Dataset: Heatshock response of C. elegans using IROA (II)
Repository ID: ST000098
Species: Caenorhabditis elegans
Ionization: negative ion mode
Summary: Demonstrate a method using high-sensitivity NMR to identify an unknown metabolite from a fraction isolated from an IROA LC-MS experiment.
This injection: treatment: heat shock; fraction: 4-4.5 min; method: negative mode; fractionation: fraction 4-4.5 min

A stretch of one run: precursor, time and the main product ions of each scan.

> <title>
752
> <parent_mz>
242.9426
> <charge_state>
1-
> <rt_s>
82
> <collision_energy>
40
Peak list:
* 146.9608,100
* 174.9556,22
* 78.9591,7
* 118.9660,5
* 147.9642,3
$$$$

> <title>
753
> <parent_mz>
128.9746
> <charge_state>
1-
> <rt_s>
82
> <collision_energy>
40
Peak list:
* 84.9853,100
* 61.9881,24
* 82.9896,17
* 128.9748,17
* 126.9048,13
* 99.9264,4
* 116.9471,3
* 83.0504,2
* 98.9848,2
$$$$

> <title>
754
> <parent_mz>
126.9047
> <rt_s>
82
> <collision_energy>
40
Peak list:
* 126.9047,100
* 82.9895,97
* 84.9852,24
* 96.9606,10
* 83.0505,7
* 98.9850,7
* 80.9941,5
* 124.9912,4
* 82.0301,4
$$$$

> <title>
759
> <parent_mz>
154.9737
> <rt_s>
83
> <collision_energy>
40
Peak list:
* 110.9844,100
* 66.9943,25
* 108.9887,10
* 154.9738,9
* 64.9987,2
$$$$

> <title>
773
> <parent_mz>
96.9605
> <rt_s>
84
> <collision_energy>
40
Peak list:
* 78.9590,100
* 96.9605,51
$$$$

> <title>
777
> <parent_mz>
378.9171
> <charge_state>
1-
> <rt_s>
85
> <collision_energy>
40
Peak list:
* 174.9555,100
* 146.9608,57
* 103.9207,5
* 78.9592,3
* 282.8835,2
$$$$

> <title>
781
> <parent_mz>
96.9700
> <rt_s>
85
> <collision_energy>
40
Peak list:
* 78.9590,100
* 96.9700,21
$$$$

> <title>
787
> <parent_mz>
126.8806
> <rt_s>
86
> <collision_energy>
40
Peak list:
* 82.9895,100
* 96.9606,31
* 126.8808,20
* 124.9911,17
* 83.0502,10
* 98.9848,8
* 84.9850,7
* 98.9565,4
* 80.9940,4
$$$$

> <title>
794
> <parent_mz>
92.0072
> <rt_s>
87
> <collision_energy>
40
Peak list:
* 75.4215,100
* 69.5702,97
* 81.6167,93
* 62.0136,89
$$$$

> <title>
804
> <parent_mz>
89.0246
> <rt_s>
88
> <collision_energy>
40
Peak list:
* 89.0246,100
* 60.9928,65
* 87.0090,6
$$$$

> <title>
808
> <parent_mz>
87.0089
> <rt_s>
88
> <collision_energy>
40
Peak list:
* 87.0090,100
* 60.9928,91
* 84.9854,17
* 51.0646,6
$$$$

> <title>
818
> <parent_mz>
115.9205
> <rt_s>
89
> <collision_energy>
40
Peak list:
* 99.9263,100
* 115.9205,28
* 73.0295,8
* 59.0136,3
* 98.0253,3
* 97.9318,3
$$$$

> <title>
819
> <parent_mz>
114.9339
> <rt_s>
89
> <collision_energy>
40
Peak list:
* 68.9955,100
* 99.9262,29
* 114.9339,23
* 112.9856,5
* 84.9908,5
* 97.9318,5
* 72.0456,2
* 87.0090,2
$$$$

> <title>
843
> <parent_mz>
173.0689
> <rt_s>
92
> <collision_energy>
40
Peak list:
* 146.9608,100
* 118.9659,38
* 128.8778,4
* 116.9471,4
* 100.9526,2
$$$$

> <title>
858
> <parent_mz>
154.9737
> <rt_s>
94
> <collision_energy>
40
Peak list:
* 110.9844,100
* 66.9943,25
* 108.9887,10
* 154.9738,10
* 64.9986,4
* 89.0246,3
$$$$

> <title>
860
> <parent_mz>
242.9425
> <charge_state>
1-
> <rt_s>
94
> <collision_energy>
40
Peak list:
* 146.9608,100
* 174.9555,21
* 118.9659,6
* 78.9591,5
* 147.9641,3
$$$$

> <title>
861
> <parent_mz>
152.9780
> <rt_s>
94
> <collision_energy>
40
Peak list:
* 110.9844,100
* 108.9887,42
* 66.9943,22
* 64.9986,14
* 152.9782,3
$$$$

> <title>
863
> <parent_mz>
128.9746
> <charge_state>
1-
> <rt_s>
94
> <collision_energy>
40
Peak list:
* 84.9852,100
* 61.9880,30
* 128.9747,18
* 126.9047,17
* 82.9896,16
* 99.9262,3
* 116.9470,3
* 126.8808,2
* 98.9847,2
$$$$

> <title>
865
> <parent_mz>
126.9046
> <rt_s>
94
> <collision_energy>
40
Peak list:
* 126.9047,100
* 82.9895,73
* 84.9852,23
* 83.0503,6
* 80.9940,4
* 98.9849,4
$$$$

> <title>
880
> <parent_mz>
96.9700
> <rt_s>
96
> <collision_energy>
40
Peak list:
* 78.9591,100
* 96.9699,21
$$$$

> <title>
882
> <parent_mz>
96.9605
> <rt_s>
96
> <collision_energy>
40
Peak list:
* 78.9591,100
* 96.9605,42
$$$$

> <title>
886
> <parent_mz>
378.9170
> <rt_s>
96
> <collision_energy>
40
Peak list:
* 174.9556,100
* 146.9608,52
* 136.9095,5
* 175.9589,3
* 282.8844,2
* 103.9207,2
* 196.8935,2
$$$$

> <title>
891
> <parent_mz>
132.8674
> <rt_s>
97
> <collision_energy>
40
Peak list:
* 132.8675,100
* 88.0406,2
* 115.9206,2
* 115.0038,1
* 87.0453,1
* 96.9701,1
* 71.0138,1
$$$$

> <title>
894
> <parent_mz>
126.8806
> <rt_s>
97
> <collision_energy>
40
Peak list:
* 82.9896,100
* 126.8807,18
* 83.0504,9
* 84.9855,7
* 98.9849,6
* 80.9940,5
$$$$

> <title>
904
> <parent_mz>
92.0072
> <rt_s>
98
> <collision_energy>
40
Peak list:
* 90.0279,100
* 74.0239,4
$$$$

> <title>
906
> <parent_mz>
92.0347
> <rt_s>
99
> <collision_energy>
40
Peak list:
* 92.0348,100
* 90.0280,32
* 74.0238,3
$$$$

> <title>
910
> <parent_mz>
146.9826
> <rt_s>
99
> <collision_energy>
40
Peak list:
* 89.0246,100
* 87.9255,25
* 102.9490,19
* 103.9206,8
* 118.9657,7
* 105.9360,4
* 90.0278,4
* 61.9880,4
* 123.9458,3
* 87.0089,3
$$$$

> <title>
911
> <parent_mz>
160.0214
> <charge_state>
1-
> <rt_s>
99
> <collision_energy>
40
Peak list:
* 92.0348,100
* 91.0317,33
* 90.0281,32
* 89.0247,15
* 130.9833,12
* 102.9892,8
* 115.0206,6
* 71.0139,4
* 86.9940,4
* 85.0296,4
$$$$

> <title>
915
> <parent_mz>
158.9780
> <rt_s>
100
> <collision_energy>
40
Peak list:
* 89.0247,100
* 92.0348,11
* 90.0281,10
* 91.0311,4
$$$$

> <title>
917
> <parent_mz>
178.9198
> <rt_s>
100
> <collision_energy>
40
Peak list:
* 135.0040,100
* 122.8939,11
* 89.0247,10
* 136.9832,9
* 92.9941,6
* 136.0074,6
* 178.9200,5
* 106.9357,5
* 87.0090,3
* 92.9203,3
$$$$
